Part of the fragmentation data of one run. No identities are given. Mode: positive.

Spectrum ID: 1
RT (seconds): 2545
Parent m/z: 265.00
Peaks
79.1042: 2.6
145.0361: 2.7
194.1664: 2.6
198.9883: 2.6
223.9775: 43.1
241.9882: 100.0
242.0126: 4.8
256.0036: 23.5

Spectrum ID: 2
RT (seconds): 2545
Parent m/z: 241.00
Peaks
73.0294: 8.2
209.0120: 7.8
213.9934: 17.8
223.9783: 15.5
232.0043: 14.5
241.0039: 100.0

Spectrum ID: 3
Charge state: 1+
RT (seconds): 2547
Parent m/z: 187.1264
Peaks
83.0867: 14.2
88.0224: 100.0
89.0262: 3.2
104.9933: 5.5
187.1271: 33.9

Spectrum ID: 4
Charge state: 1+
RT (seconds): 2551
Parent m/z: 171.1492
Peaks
72.0454: 48.0
83.0864: 10.6
89.0718: 100.0
163.0885: 2.3
171.1497: 70.8

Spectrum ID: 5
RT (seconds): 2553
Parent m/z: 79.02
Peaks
51.3394: 1.7
56.7665: 2.0
60.0976: 2.0
61.0118: 22.5
62.0195: 4.6
62.8806: 2.2
62.9909: 4.1
63.9988: 83.8
79.0222: 100.0

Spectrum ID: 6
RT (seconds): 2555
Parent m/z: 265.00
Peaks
79.9685: 2.5
85.0321: 3.0
106.0238: 2.8
161.1255: 2.9
223.9770: 36.4
241.9882: 100.0
256.0034: 19.2
265.0040: 87.0

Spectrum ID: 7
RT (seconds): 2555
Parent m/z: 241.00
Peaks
62.9057: 28.6
74.0280: 24.6
105.9290: 28.4
110.9747: 32.6
213.9942: 100.0
223.9778: 34.1
232.0032: 47.8

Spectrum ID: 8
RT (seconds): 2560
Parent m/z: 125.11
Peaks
105.0554: 5.7
111.0212: 49.8
125.1079: 100.0

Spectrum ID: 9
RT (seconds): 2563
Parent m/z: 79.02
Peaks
61.0118: 24.9
62.0195: 3.8
62.9911: 2.7
63.9988: 89.7
79.0221: 100.0

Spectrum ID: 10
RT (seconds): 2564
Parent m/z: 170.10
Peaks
72.0454: 44.4
72.9119: 5.3
89.0718: 100.0
117.8841: 5.5
170.0974: 46.9

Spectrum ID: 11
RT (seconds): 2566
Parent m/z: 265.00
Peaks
79.9178: 2.2
89.9974: 2.0
99.1069: 2.1
223.9772: 34.1
241.9881: 100.0
256.0041: 26.3

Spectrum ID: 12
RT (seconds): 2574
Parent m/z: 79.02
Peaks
57.2039: 1.9
61.0117: 30.2
62.0195: 2.5
63.9988: 83.3
74.2918: 2.1
79.0221: 100.0

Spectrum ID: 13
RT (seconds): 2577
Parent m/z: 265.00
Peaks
60.8957: 2.4
72.0968: 2.2
223.0219: 2.8
223.9773: 36.8
241.9882: 100.0
256.0039: 21.0

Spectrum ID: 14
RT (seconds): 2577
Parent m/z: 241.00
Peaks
53.9975: 17.7
77.0131: 23.4
213.9932: 100.0
223.9763: 23.3
232.0035: 99.5
232.9466: 24.5

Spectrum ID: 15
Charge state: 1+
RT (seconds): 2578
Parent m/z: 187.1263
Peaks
51.2833: 2.9
83.0864: 12.9
88.0223: 100.0
121.3997: 3.4
187.1266: 39.9

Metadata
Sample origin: Bradyrhizobium
Acquired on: Q Exactive
Preparation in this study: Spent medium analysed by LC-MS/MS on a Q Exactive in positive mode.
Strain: URHA0013
Material: spent medium
Treatment: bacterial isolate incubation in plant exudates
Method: Q Exactive, positive mode, LC-MS/MS
Data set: Avena isolates exudates uptake
